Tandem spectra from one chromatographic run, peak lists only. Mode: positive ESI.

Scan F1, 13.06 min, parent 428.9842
m/z, int
126.1233, 23
138.0418, 24
161.1928, 161
162.1705, 52
168.1007, 734
169.0568, 59
170.0923, 38
180.1366, 24
189.1348, 62
194.0920, 578
195.0751, 57
196.0642, 66
212.0600, 37
213.1577, 31
213.9969, 26
223.1419, 28
261.1121, 216
262.1037, 61
285.3007, 22
314.2157, 44
316.1489, 33
335.3182, 23
356.2235, 110
357.1253, 23
366.1701, 32
382.2789, 264
383.1963, 63
384.2576, 44
386.2454, 24
392.1974, 265
393.1924, 75
394.2689, 85
409.2734, 22
410.2522, 1000
411.1888, 271
412.2383, 506

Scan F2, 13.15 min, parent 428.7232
m/z, int
138.1174, 35
161.1224, 109
168.1362, 508
169.0801, 38
180.1108, 23
189.0435, 37
194.0785, 433
195.1015, 44
196.0363, 70
214.0856, 35
225.1453, 28
261.1270, 158
267.1526, 37
283.1691, 67
285.1688, 46
311.3446, 32
314.2024, 40
315.0353, 26
316.2649, 47
340.1754, 22
356.2198, 38
357.0962, 25
358.2546, 47
367.3859, 23
382.2436, 194
383.1969, 72
384.2249, 53
386.2427, 32
392.2449, 199
393.2616, 75
394.2414, 96
399.4012, 32
409.3017, 82
410.2407, 745
411.2007, 231
412.2571, 1000

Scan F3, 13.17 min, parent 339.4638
m/z, int
135.1183, 89
137.0219, 39
139.1283, 39
143.0531, 54
149.1807, 87
153.0128, 82
155.1685, 126
164.9298, 73
193.1344, 38
195.1449, 74
197.0809, 75
199.0971, 62
200.1741, 73
203.0533, 42
209.1353, 84
213.2017, 46
219.1921, 64
221.9791, 76
223.1530, 140
227.0272, 39
237.1010, 90
241.1730, 40
255.1112, 85
265.2718, 37
283.0869, 82
297.2039, 102
297.9315, 40
303.3477, 357
317.0843, 60
321.2465, 1000
322.2972, 159
333.0532, 43
337.8030, 38

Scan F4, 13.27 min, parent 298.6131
m/z, int
104.9149, 193
145.1722, 531
147.0510, 130
175.1732, 55
196.9279, 249
197.2473, 159
203.9590, 70
209.2395, 65
210.9902, 158
213.2037, 305
227.2543, 58
237.0218, 414
241.0867, 98
242.1473, 171
243.0197, 108
248.0535, 356
254.1468, 425
256.2089, 112
268.2399, 246
279.1155, 1000
280.0850, 159
280.3080, 162
281.2092, 589

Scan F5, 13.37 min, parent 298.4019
m/z, int
134.1697, 697
137.1154, 321
149.1157, 500
155.0544, 277
159.1465, 825
162.0854, 263
163.2088, 342
165.1817, 607
170.0778, 254
171.1288, 297
173.2101, 290
177.1151, 419
190.9599, 738
197.0560, 380
198.9080, 630
201.0482, 1000
204.9590, 457
209.1165, 341
210.0218, 672
211.1703, 720
214.9655, 282
223.2718, 282
225.2065, 757
235.2407, 460
239.2044, 752
241.1464, 312
243.1152, 682
253.0306, 667
254.7404, 334
255.3020, 266
262.1152, 272
263.2086, 408
264.2402, 559
269.1154, 414
280.9908, 573
296.1158, 370

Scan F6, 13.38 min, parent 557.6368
m/z, int
283.1858, 130
325.0938, 178
356.1913, 169
371.2731, 165
439.3837, 299
440.1808, 271
452.1336, 125
453.0942, 143
455.9980, 180
474.2307, 140
481.1584, 513
484.1193, 347
486.0771, 180
488.1443, 245
499.0440, 203
502.1087, 307
511.0829, 139
513.1265, 281
514.8005, 166
515.3571, 135
516.1775, 484
517.0236, 180
518.1921, 127
521.2966, 200
523.3630, 156
527.1117, 141
530.6884, 146
533.7393, 182
534.2610, 187
535.0188, 186
535.7642, 122
537.6028, 173
538.4363, 420
539.3661, 1000
540.2806, 401
541.2659, 390

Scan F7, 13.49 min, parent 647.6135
m/z, int
339.3459, 57
351.1951, 51
363.2370, 34
375.1365, 61
437.3301, 36
439.2983, 38
441.2236, 53
455.2230, 48
505.3127, 74
519.3229, 36
527.3943, 1000
528.3589, 311
529.3737, 61
547.2422, 60
561.3480, 36
567.2661, 92
573.4359, 44
585.3704, 59
587.2097, 41
591.3422, 34
601.3804, 125
602.3905, 49
603.3895, 95
609.2739, 35
610.3192, 58
611.4045, 98
613.4404, 41
627.4243, 240
628.3383, 141
628.5637, 38
629.4061, 572
630.3318, 217
630.5198, 37
631.3018, 231
643.2578, 246
645.3390, 237

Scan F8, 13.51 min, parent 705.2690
m/z, int
351.2439, 41
405.1852, 71
447.2758, 39
453.2903, 43
491.2974, 41
531.3384, 152
532.3169, 59
533.3372, 53
548.2666, 41
563.4525, 38
577.3638, 56
587.3047, 141
589.3568, 62
591.3374, 38
603.2629, 40
605.3866, 41
615.3644, 64
616.3216, 59
623.3182, 88
625.3300, 43
633.3690, 49
643.5421, 39
657.1092, 99
659.3972, 60
661.4066, 67
667.3749, 76
668.4239, 44
669.4551, 1000
670.4239, 357
675.4409, 44
685.3845, 119
686.4265, 120
687.4435, 203
688.4404, 126
700.3845, 53
703.4155, 109

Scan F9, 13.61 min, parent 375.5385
m/z, int
145.1333, 23
157.1324, 117
159.0459, 22
193.1156, 33
195.1799, 35
197.2322, 63
198.1629, 24
199.1205, 22
207.0762, 61
209.1459, 131
210.0881, 52
211.0877, 81
219.0279, 32
221.1330, 59
223.1427, 296
225.1624, 20
231.1467, 21
234.1109, 94
235.1628, 126
237.1239, 31
247.0844, 27
249.1172, 1000
250.1437, 390
251.1187, 663
252.1139, 156
261.0521, 29
263.1050, 95
264.9915, 33
277.1290, 154
278.1316, 33
279.1283, 25
291.2006, 129
292.3082, 57
305.1553, 144
305.2842, 21
330.9283, 28

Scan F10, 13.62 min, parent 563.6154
m/z, int
225.0981, 229
239.0444, 66
281.0899, 218
339.1180, 78
341.2627, 532
342.2430, 94
365.1779, 69
385.2589, 100
385.7221, 404
386.2629, 126
405.3521, 73
433.2467, 459
435.1224, 76
447.2158, 77
448.3266, 70
462.2993, 92
462.9476, 90
477.2629, 78
489.2043, 72
497.0984, 67
504.1247, 143
507.3382, 69
508.0655, 73
508.4336, 78
508.9991, 96
514.0744, 111
517.4153, 68
519.2992, 315
521.3547, 106
526.0329, 86
530.9014, 69
537.4067, 69
544.4180, 156
545.3500, 1000
546.2609, 282
547.3108, 852

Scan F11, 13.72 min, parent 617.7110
m/z, int
202.9280, 112
231.2095, 75
305.9916, 85
315.1786, 82
343.3030, 115
359.1298, 72
384.4282, 77
411.3056, 89
433.2718, 86
437.1350, 100
444.2244, 100
455.2406, 100
459.2420, 86
473.1163, 100
479.2682, 84
485.3157, 91
499.2607, 178
499.4583, 163
517.0721, 135
528.4553, 78
553.3655, 137
555.1594, 200
556.5172, 89
557.3971, 141
558.4915, 83
559.3167, 74
571.3106, 79
572.3361, 108
574.4112, 139
589.3531, 1000
591.2232, 98
598.3097, 137
599.2806, 262
600.1776, 78
600.5740, 79
601.3365, 271

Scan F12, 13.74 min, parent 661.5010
m/z, int
204.1156, 167
267.1653, 147
333.1706, 182
349.1199, 204
381.3699, 242
384.2883, 222
389.1655, 138
403.2520, 195
405.1079, 377
407.2194, 262
409.1721, 135
452.4329, 216
479.2717, 143
492.3656, 190
501.3673, 181
509.8071, 143
519.3656, 176
531.4078, 369
532.2919, 258
533.3638, 189
543.3358, 339
545.2949, 181
549.2843, 239
599.3739, 145
601.3796, 280
603.3107, 141
614.3032, 137
615.1199, 151
615.8601, 164
617.4839, 558
619.4237, 352
641.4297, 453
642.2738, 202
643.2724, 1000
644.3389, 454
645.3820, 418

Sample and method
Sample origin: Fungi
MS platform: amaZon X
Study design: Crude extracts of many fungal strains isolated from plant root endosphere were profiled by UPLC-ESI-MS/MS for chemotaxonomy. Each run is a different strain in pure culture.
Preparation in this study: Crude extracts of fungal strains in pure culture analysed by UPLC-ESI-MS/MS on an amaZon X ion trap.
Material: crude extract of pure fungal culture
Setting: root endosphere isolate
Method: UPLC-ESI-MS/MS, amaZon X
Project: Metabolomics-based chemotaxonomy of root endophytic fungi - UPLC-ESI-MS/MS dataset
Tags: Endophytes, Fungi
